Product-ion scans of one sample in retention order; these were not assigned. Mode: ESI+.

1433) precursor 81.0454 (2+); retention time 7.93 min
peak	m/z	Abundance
1	81.0455	999
2	54.0347	294
3	78.8842	15
4	75.5637	14
5	86.2185	13
6	99.0560	12
7	75.5592	12
8	78.9759	11
9	86.1302	11
10	94.6248	10
11	79.0471	10
12	94.7063	10
13	96.2278	10
14	75.5690	9

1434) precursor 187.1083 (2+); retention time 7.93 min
peak	m/z	Abundance
1	116.0709	999
2	70.0659	334
3	187.1077	282

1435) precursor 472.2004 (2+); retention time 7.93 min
peak	m/z	Abundance
1	132.1021	999
2	86.0971	535
3	472.2031	149
4	69.0707	68
5	323.0984	36

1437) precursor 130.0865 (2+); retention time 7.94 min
peak	m/z	Abundance
1	84.0815	999
2	130.0864	308
3	84.0451	114

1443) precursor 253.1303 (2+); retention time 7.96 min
peak	m/z	Abundance
1	110.0717	999
2	235.1191	649
3	253.1294	266
4	83.0611	230
5	93.0453	166
6	156.0770	131
7	116.0708	111
8	138.0665	70
9	70.0659	69
10	56.0504	41

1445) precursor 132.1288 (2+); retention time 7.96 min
peak	m/z	Abundance
1	86.0971	999
2	69.0707	89

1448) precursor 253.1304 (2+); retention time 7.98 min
peak	m/z	Abundance
1	110.0717	999
2	235.1191	761
3	253.1297	279
4	83.0611	216
5	156.0769	149
6	93.0453	148
7	116.0709	103
8	138.0665	77
9	70.0660	65
10	56.0503	39

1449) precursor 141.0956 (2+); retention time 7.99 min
peak	m/z	Abundance
1	123.0556	999
2	81.0455	471
3	95.0610	198

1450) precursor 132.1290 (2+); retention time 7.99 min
peak	m/z	Abundance
1	86.0971	999
2	69.0707	110

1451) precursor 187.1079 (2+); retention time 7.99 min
peak	m/z	Abundance
1	116.0709	999
2	70.0659	305
3	187.1077	282

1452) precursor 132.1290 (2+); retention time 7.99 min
peak	m/z	Abundance
1	86.0971	999
2	69.0707	126

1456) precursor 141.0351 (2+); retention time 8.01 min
peak	m/z	Abundance
1	123.0556	999
2	81.0454	492
3	95.0609	217

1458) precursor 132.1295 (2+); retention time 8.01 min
peak	m/z	Abundance
1	86.0971	999
2	69.0707	109

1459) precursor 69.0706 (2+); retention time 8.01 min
peak	m/z	Abundance
1	69.0709	999
2	75.5120	504
3	72.3973	446
4	72.4013	442
5	75.5770	414
6	78.8275	395
7	72.4452	392
8	86.1597	341
9	78.8817	338
10	78.9249	335
11	75.6037	319
12	82.3711	309
13	72.5533	308
14	86.1156	296

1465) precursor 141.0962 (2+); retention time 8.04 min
peak	m/z	Abundance
1	123.0556	999
2	81.0455	403
3	95.0610	179

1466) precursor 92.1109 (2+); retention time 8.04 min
peak	m/z	Abundance
1	92.1109	999
2	74.0874	787
3	61.0654	194
4	75.6600	69
5	60.0574	58
6	69.6081	57
7	72.5470	56
8	86.3296	51
9	78.9947	48
10	72.5420	48
11	72.5373	48
12	75.6657	46
13	78.9838	46
14	86.3736	42

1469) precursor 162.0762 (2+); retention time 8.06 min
peak	m/z	Abundance
1	102.0555	999
2	74.0608	434
3	56.0504	406
4	126.0551	355
5	144.0656	301
6	120.0658	263
7	74.0244	168
8	162.0763	161
9	84.0451	125
10	98.0607	80
11	116.0711	50
12	101.0238	35
13	62.0609	32

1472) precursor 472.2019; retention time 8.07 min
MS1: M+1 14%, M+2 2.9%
peak	m/z	Abundance
1	132.1022	999
2	86.0971	542
3	472.2028	133
4	69.0707	72

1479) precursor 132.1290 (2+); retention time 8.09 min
peak	m/z	Abundance
1	86.0971	999
2	69.0707	113

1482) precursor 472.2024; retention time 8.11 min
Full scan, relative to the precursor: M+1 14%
peak	m/z	Abundance
1	132.1021	999
2	86.0971	558
3	472.2022	146
4	69.0707	85

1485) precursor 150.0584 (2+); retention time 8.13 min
peak	m/z	Abundance
1	104.0534	999
2	56.0504	771
3	133.0320	674
4	61.0115	561
5	102.0555	237
6	150.0585	218
7	87.0270	82
8	74.0245	58
9	74.0608	56

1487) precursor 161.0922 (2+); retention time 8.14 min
peak	m/z	Abundance
1	90.0556	999
2	161.0920	655
3	115.0871	173
4	143.0809	62
5	100.0763	35

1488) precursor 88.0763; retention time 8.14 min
peak	m/z	Abundance
1	88.0764	999
2	70.0659	261

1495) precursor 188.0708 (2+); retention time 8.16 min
peak	m/z	Abundance
1	146.0602	999
2	188.0708	724
3	118.0655	460
4	144.0809	186
5	143.0731	136
6	115.0546	114
7	91.0549	112
8	170.0602	67
9	142.0654	48
10	117.0580	41

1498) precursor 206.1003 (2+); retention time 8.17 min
peak	m/z	Abundance
1	189.0741	999
2	147.0635	213
3	119.0689	181
4	145.0845	62
5	118.0650	59
6	144.0766	55
7	206.1019	54
8	146.0602	52
9	133.0847	44
10	116.0579	37
11	160.0954	34

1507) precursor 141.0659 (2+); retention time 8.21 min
peak	m/z	Abundance
1	123.0556	999
2	81.0454	492
3	141.0660	297
4	95.0610	220

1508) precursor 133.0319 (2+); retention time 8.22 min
peak	m/z	Abundance
1	87.0270	999
2	133.0320	743
3	61.0115	582
4	87.1004	569
5	85.0291	131
6	86.0971	127
7	58.9959	79
8	85.0115	72
9	70.0740	67
10	105.0374	56
11	105.0009	55
12	75.0270	43
13	77.0062	41
14	57.0344	39

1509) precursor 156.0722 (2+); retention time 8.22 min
peak	m/z	Abundance
1	109.0638	999
2	60.0575	842
3	138.0487	746
4	63.0182	528
5	156.0723	231
6	107.0659	213
7	91.0404	78
8	77.0282	53
9	78.0679	53

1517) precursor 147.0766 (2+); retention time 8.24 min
peak	m/z	Abundance
1	129.0661	999
2	86.0607	293
3	104.0711	248
4	84.0451	176
5	123.9648	128
6	69.0345	114
7	58.0661	102
8	112.0399	93
9	130.0505	92
10	119.0695	35
11	74.9821	34
12	131.8177	34
13	64.9282	34
14	56.0140	31

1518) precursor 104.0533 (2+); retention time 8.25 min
peak	m/z	Abundance
1	61.0115	999
2	56.0504	370

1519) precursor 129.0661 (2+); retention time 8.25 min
peak	m/z	Abundance
1	86.0607	999
2	84.0450	987
3	69.0343	786
4	84.0815	690
5	58.0660	566
6	129.0661	521
7	56.0140	297
8	112.0395	208
9	73.0405	172
10	101.0715	64
11	131.1920	58
12	78.8968	53
13	86.3693	50
14	86.2333	50

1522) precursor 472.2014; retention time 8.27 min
peak	m/z	Abundance
1	132.1021	999
2	86.0971	568
3	472.2024	145
4	69.0707	81

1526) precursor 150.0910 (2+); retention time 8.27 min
peak	m/z	Abundance
1	104.0534	999
2	56.0504	725
3	133.0319	673
4	61.0115	520
5	102.0555	228
6	87.0270	77
7	74.0244	56
8	74.0607	50

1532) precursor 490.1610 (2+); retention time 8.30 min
peak	m/z	Abundance
1	150.0584	999
2	133.0318	146
3	56.0504	142
4	104.0534	139
5	61.0115	111
6	490.1606	48

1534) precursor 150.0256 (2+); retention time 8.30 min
peak	m/z	Abundance
1	104.0534	999
2	56.0504	747
3	133.0320	694
4	61.0115	472
5	102.0555	214
6	87.0270	64
7	74.0245	50
8	74.0608	44

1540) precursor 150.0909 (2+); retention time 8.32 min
peak	m/z	Abundance
1	104.0533	999
2	56.0504	787
3	133.0319	726
4	61.0115	565
5	102.0555	209
6	87.0270	77
7	74.0245	66
8	74.0608	47

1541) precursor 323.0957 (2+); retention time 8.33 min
peak	m/z	Abundance
1	305.0867	999
2	323.0969	935
3	57.0343	407
4	185.0445	362
5	68.9979	345
6	231.0497	224
7	129.0184	200
8	75.0449	197
9	143.0340	172
10	141.0547	153
11	203.0551	144
12	261.0968	138
13	111.0079	112
14	103.0393	103

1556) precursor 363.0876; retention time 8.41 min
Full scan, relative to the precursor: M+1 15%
peak	m/z	Abundance
1	363.0896	999
2	289.0527	25
3	303.0679	14
4	229.0322	10

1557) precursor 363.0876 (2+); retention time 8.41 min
peak	m/z	Abundance
1	363.0896	999
2	289.0537	21
3	303.0694	13
4	229.0317	11
5	300.3650	7
6	81.9240	5

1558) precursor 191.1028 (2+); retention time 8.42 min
peak	m/z	Abundance
1	74.0608	999
2	150.0584	573
3	120.0657	526
4	104.0534	443
5	56.0504	422
6	133.0319	397
7	191.1028	192
8	173.0919	181
9	61.0116	180
10	102.0555	131
11	130.0500	79
12	84.0451	72
13	57.0344	36
14	90.0557	34

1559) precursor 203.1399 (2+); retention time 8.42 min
peak	m/z	Abundance
1	116.0709	999
2	140.1070	929
3	84.0815	814
4	70.0659	467
5	203.1386	346
6	60.0453	241
7	157.1335	116
8	185.0916	84
9	130.0869	42

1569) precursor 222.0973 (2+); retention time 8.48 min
peak	m/z	Abundance
1	138.0550	999
2	186.0761	710
3	126.0552	665
4	144.0656	651
5	204.0868	557
6	168.0658	443
7	96.0449	288
8	84.0450	287
9	60.0452	133
10	98.0606	127
11	176.0903	115
12	97.0289	88
13	81.0342	70
14	69.0342	70

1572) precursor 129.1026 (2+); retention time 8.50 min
peak	m/z	Abundance
1	84.0814	999
2	129.1023	289
3	84.0451	59
4	56.0503	39
5	86.0612	31

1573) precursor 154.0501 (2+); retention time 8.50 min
peak	m/z	Abundance
1	154.0499	999
2	92.0500	66
3	109.0525	59
4	136.0391	46
5	108.0449	38
6	80.0500	27
7	96.0448	25
8	126.0918	20
9	110.0602	12
10	78.9512	10
11	126.0553	10
12	86.3621	9
13	86.3101	9
14	75.6294	9

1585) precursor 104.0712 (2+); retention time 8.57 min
peak	m/z	Abundance
1	61.0115	999
2	56.0505	348
3	86.0608	229
4	104.0711	215
5	87.1005	118
6	78.3689	102
7	58.0661	99
8	107.8850	85
9	81.8612	75
10	64.4174	69
11	85.6501	65
12	89.6465	61
13	81.8883	61
14	86.3655	60

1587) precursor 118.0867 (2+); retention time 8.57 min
peak	m/z	Abundance
1	72.0816	999
2	118.0869	53

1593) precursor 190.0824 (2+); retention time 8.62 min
peak	m/z	Abundance
1	131.0453	999
2	101.0715	470
3	85.0403	329
4	130.0501	238
5	173.0559	193
6	147.0766	169
7	59.0613	140
8	145.0608	92
9	88.0400	82
10	84.0450	31

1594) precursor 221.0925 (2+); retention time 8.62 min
peak	m/z	Abundance
1	175.0868	999
2	130.0653	465
3	158.0601	268
4	132.0445	237
5	221.0927	236
6	74.0608	225
7	56.0503	107
8	120.0659	85
9	203.1031	81
10	157.0760	77
11	204.0660	43
12	203.0813	43
13	86.0608	39

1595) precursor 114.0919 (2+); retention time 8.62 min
peak	m/z	Abundance
1	114.0918	999
2	79.0550	59
3	69.0708	57
4	96.0813	34
5	68.0503	33
6	78.1469	15
7	97.0651	14
8	55.0552	12
9	89.4324	12
10	93.7406	11
11	74.7936	10
12	81.6626	10
13	86.3701	10
14	78.1654	10

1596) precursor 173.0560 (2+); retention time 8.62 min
peak	m/z	Abundance
1	131.0453	999
2	85.0403	563
3	86.0971	239
4	101.0714	233
5	59.0612	219
6	132.1018	78
7	145.0610	38
8	117.0665	32

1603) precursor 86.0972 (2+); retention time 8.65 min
peak	m/z	Abundance
1	86.0971	999
2	69.0707	179
3	57.0582	35
4	72.5258	14
5	75.6468	13
6	66.8581	11
7	69.6174	11
8	77.9441	11
9	58.0660	10
10	56.0502	10
11	58.9375	10
12	78.9267	10
13	72.4848	9
14	78.7354	9

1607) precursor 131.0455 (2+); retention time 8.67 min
peak	m/z	Abundance
1	85.0403	999
2	131.0453	308

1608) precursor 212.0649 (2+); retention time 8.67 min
peak	m/z	Abundance
1	58.0660	999
2	72.0816	720
3	169.0583	696
4	123.0114	563
5	90.0920	489
6	151.0480	328
7	88.0763	281
8	168.0687	194
9	59.0500	167
10	195.0380	118

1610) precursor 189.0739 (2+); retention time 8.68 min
peak	m/z	Abundance
1	130.0501	999
2	189.0736	594
3	60.0817	556
4	85.0291	149
5	84.0452	126
6	147.0634	97
7	70.0659	86
8	102.0553	45
9	125.0968	42

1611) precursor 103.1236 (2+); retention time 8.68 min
peak	m/z	Abundance
1	86.0971	999
2	69.0708	87

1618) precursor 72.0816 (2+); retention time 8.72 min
peak	m/z	Abundance
1	72.0815	999
2	55.0551	71
3	81.8408	21
4	78.3234	18
5	89.6319	18
6	58.9368	18
7	75.0228	17
8	85.5398	17
9	74.9732	17
10	85.7158	16
11	78.2937	16
12	78.3620	16
13	81.7835	15
14	78.3187	15

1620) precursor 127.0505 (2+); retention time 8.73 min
peak	m/z	Abundance
1	81.0454	999
2	127.0504	302

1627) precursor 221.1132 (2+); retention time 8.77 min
peak	m/z	Abundance
1	175.0867	999
2	74.0608	673
3	130.0654	495
4	120.0657	283
5	158.0602	272
6	132.0446	261
7	203.1020	221
8	56.0504	151
9	221.1138	127
10	157.0762	81
11	159.0762	71
12	204.0656	58
13	104.0499	40
14	203.0814	37

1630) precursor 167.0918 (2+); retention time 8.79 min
peak	m/z	Abundance
1	67.0550	999
2	113.0601	763
3	71.0499	627
4	95.0498	582
5	85.0655	462
6	87.0447	433
7	83.0499	259
8	69.0342	218
9	131.0707	180
10	55.0551	172
11	121.0846	171
12	57.0344	171
13	57.0709	127
14	167.0898	85

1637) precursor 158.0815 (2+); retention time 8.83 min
peak	m/z	Abundance
1	140.0707	999
2	158.0813	544
3	94.0657	438
4	67.0550	135
5	88.0400	89
6	95.0738	77
7	95.0496	62
8	112.0764	57
9	141.0548	52
10	79.0549	47

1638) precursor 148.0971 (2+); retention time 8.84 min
peak	m/z	Abundance
1	74.0244	999
2	148.0972	591
3	102.0919	433
4	153.2331	211
5	84.0817	105
6	78.7094	103
7	96.2345	88
8	121.7915	85
9	78.7918	82
10	86.1319	79
11	90.1703	79
12	130.0868	78
13	78.6754	78
14	82.3348	77

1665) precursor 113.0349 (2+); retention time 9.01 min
peak	m/z	Abundance
1	113.0350	999
2	95.0246	330
3	68.0139	22

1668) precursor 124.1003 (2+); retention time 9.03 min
peak	m/z	Abundance
1	77.0920	999
2	59.0685	175
3	124.1001	35

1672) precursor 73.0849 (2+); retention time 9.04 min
peak	m/z	Abundance
1	56.0585	999
2	73.0849	686
3	58.0615	208
4	57.0583	75
5	55.0551	60
6	54.0428	46

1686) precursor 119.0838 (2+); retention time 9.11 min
peak	m/z	Abundance
1	73.0849	999
2	72.0816	293
3	56.0585	158
4	55.0551	52

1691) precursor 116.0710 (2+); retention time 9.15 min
peak	m/z	Abundance
1	70.0659	999
2	116.0709	298

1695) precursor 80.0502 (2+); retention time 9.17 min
peak	m/z	Abundance
1	80.0502	999
2	53.0395	18

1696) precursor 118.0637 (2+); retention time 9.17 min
peak	m/z	Abundance
1	72.0816	999
2	55.0551	139

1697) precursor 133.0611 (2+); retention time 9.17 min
peak	m/z	Abundance
1	115.0507	999
2	90.0556	985
3	87.1004	358
4	72.0451	288
5	73.0404	253
6	78.4313	99
7	85.7256	92
8	78.4003	89
9	121.7849	82
10	81.9567	78
11	96.2249	77
12	78.4059	77
13	85.6964	75
14	93.9527	75

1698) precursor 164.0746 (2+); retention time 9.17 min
peak	m/z	Abundance
1	147.0475	999
2	119.0165	202
3	61.0115	199
4	87.0447	117
5	100.0249	50
6	73.0113	37

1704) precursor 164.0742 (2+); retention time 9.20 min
peak	m/z	Abundance
1	147.0476	999
2	61.0115	227
3	119.0164	191
4	87.0448	114
5	100.0247	43
6	73.0116	31

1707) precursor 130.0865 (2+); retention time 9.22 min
peak	m/z	Abundance
1	84.0815	999
2	130.0865	441
3	56.0504	38

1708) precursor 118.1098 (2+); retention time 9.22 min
peak	m/z	Abundance
1	72.0816	999
2	55.0551	149

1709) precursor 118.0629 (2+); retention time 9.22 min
peak	m/z	Abundance
1	72.0816	999
2	55.0551	159

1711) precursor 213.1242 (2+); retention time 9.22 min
peak	m/z	Abundance
1	70.0659	999
2	213.1232	580
3	116.0709	178
4	110.0717	34

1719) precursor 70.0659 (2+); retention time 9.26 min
peak	m/z	Abundance
1	70.0659	999
2	68.0503	12

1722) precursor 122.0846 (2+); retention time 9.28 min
peak	m/z	Abundance
1	75.0764	999
2	122.0847	316

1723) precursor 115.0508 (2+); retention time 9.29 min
peak	m/z	Abundance
1	73.0405	999
2	115.0505	933
3	55.0188	294
4	70.0298	241
5	98.0245	127
6	72.0453	115
7	78.6548	84
8	78.6750	81
9	86.0070	80
10	70.0660	78
11	82.2711	75
12	85.9661	75
13	78.6495	75
14	82.1857	74

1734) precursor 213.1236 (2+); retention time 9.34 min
peak	m/z	Abundance
1	70.0659	999
2	213.1236	574
3	116.0710	183
4	110.0718	37

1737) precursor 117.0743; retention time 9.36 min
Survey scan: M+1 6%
peak	m/z	Abundance
1	71.0692	999
2	117.0745	372
3	70.0659	268

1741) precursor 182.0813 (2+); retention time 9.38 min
peak	m/z	Abundance
1	136.0759	999
2	165.0548	747
3	91.0549	462
4	123.0443	289
5	119.0495	214
6	95.0497	174
7	147.0441	159
8	182.0811	123
9	107.0498	39

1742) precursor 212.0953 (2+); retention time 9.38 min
peak	m/z	Abundance
1	212.0952	999
2	58.0660	52
3	72.0816	36
4	90.0921	32
5	123.0112	30
6	88.0763	16
7	168.0688	11
8	59.0500	11

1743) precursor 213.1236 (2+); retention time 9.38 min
peak	m/z	Abundance
1	70.0659	999
2	213.1232	557
3	116.0709	162

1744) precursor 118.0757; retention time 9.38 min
peak	m/z	Abundance
1	72.0816	999
2	55.0551	141
3	70.0659	50

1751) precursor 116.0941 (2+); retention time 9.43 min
peak	m/z	Abundance
1	70.0659	999

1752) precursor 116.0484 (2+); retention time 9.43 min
peak	m/z	Abundance
1	70.0659	999

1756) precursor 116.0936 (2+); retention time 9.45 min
peak	m/z	Abundance
1	70.0660	999

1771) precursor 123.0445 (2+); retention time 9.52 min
peak	m/z	Abundance
1	95.0498	999
2	123.0445	445
3	105.0455	92
4	77.0393	62
5	100.0252	53
6	75.0763	50
7	53.0396	49
8	76.0828	41

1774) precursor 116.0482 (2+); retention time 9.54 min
peak	m/z	Abundance
1	70.0660	999

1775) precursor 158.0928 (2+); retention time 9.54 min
peak	m/z	Abundance
1	158.0927	999
2	70.0659	306
3	112.0873	257
4	140.0707	178
5	94.0658	71
6	117.0745	51
7	71.0693	29
8	116.0709	28
9	67.0550	16
10	95.0609	10

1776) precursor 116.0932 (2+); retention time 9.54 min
peak	m/z	Abundance
1	70.0659	999

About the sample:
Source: Homo sapiens
Instrument: Thermo Q Exactive HF hybrid Orbitrap
Preparation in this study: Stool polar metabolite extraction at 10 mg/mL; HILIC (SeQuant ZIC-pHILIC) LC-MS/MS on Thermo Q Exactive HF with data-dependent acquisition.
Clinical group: not peanut allergic (tolerant)
Material: feces
Time: infancy
Sample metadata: allergic infant: Tolerant infant; chromatography: HILIC; SeQuant ZIC-pHILIC (150 x 2.1 mm,5um)
Dataset: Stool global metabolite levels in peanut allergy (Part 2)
